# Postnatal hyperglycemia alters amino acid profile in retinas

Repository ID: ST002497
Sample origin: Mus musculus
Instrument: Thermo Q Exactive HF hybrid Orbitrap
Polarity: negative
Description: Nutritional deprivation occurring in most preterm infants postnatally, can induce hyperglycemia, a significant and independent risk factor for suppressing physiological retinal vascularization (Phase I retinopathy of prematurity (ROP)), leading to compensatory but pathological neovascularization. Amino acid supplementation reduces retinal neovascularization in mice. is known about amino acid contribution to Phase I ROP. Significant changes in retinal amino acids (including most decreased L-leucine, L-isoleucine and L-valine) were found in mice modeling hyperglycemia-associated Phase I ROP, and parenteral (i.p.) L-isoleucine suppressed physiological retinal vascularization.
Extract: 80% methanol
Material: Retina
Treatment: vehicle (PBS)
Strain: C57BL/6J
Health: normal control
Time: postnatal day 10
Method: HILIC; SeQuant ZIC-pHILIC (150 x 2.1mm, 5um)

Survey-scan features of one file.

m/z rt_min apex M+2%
141.0180 0.13 2.1e4 -
158.0599 0.13 1.9e4 -
169.0971 0.15 1.3e5 -
165.0397 0.15 1.2e5 -
162.0185 0.15 9.5e4 -
122.0235 0.15 8.7e4 -
99.0439 0.15 8.6e4 -
72.0079 0.15 8.5e4 -
97.0283 0.15 5.1e4 -
126.0547 0.15 4.8e4 -
141.0908 0.15 4.5e4 -
147.0187 0.15 3.9e4 -
151.0388 0.15 3.7e4 -
136.0392 0.15 3.4e4 -
138.0184 0.15 3.2e4 -
117.0262 0.15 3.1e4 -
189.0295 0.15 3.0e4 -
239.0589 0.15 2.9e4 -
111.0439 0.15 2.8e4 -
183.1379 0.15 2.3e4 -
118.0285 0.15 2.1e4 -
156.0654 0.15 2.0e4 -
205.1588 0.15 1.9e4 -
171.0188 0.17 1.3e5 -
113.0595 0.17 5.1e4 -
118.9170 0.17 5.1e4 -
161.0345 0.17 2.9e4 -
91.0051 0.21 1.8e4 -
194.9048 0.24 1.1e5 -
117.9274 0.24 4.0e4 -
195.9048 0.24 1.9e4 -
93.0176 0.26 3.9e4 -
106.0591 0.31 2.7e4 -
132.0290 0.35 2.2e4 -
143.0351 0.47 2.4e4 -
204.9123 0.49 3.5e4 -
206.9490 0.56 2.5e4 -
96.0443 0.56 1.9e4 -
106.0594 0.60 8.6e4 -
106.0197 0.60 7.3e4 -
94.0399 0.67 3.0e4 -
146.0711 0.69 1.2e5 -
106.0203 0.69 9.4e4 -
160.0504 0.69 8.3e4 -
201.0772 0.69 6.2e4 -
188.0932 0.69 4.6e4 -
134.0585 0.69 3.5e4 -
143.0351 0.69 3.2e4 -
106.0598 0.74 8.7e4 -
121.0282 0.74 5.0e4 -
146.0460 0.76 3.6e4 -
179.0927 0.76 2.3e4 -
107.0146 0.81 2.9e4 -
106.0196 0.83 8.3e4 -
144.0555 0.87 1.3e5 -
106.0592 0.87 1.1e5 -
96.0555 0.87 1.0e5 -
108.0554 0.87 8.7e4 -
230.1040 0.87 5.6e4 -
107.0547 0.87 3.9e4 -
147.0301 0.87 3.4e4 -
217.0834 0.87 3.2e4 -
125.0708 0.87 2.4e4 -
218.0675 0.87 2.3e4 -
216.0882 0.89 1.1e5 -
165.0770 0.89 1.0e5 -
106.0202 0.89 9.8e4 -
184.0618 0.89 8.5e4 -
164.0818 0.89 7.3e4 -
203.0929 0.89 6.4e4 -
173.0458 0.89 6.3e4 -
229.0835 0.89 5.1e4 -
227.1043 0.89 4.2e4 -
189.0883 0.89 3.8e4 -
143.0351 0.89 3.6e4 -
107.0151 0.89 3.4e4 -
141.0657 0.89 3.1e4 -
122.0711 0.89 3.1e4 -
139.0613 0.89 3.1e4 -
178.0723 0.89 2.9e4 -
266.1155 0.89 2.9e4 -
149.0537 0.89 2.8e4 -
119.0350 0.89 2.7e4 -
109.0506 0.89 2.6e4 -
282.1104 0.89 2.0e4 -
115.0289 0.89 1.9e4 -
121.0519 0.92 1.8e4 -
107.0554 0.99 3.5e4 -
122.9663 1.05 1.1e5 -
166.9562 1.05 1.0e5 -
119.0349 1.08 2.4e4 -
93.0177 1.12 4.1e4 -
107.9328 1.12 3.8e4 -
198.9533 1.12 3.4e4 -
400.8676 1.12 2.7e4 -
192.0880 1.12 2.6e4 -
120.0429 1.12 1.8e4 -
298.9130 1.14 3.5e4 -
244.9051 1.14 2.3e4 -
121.0282 1.16 4.9e4 -
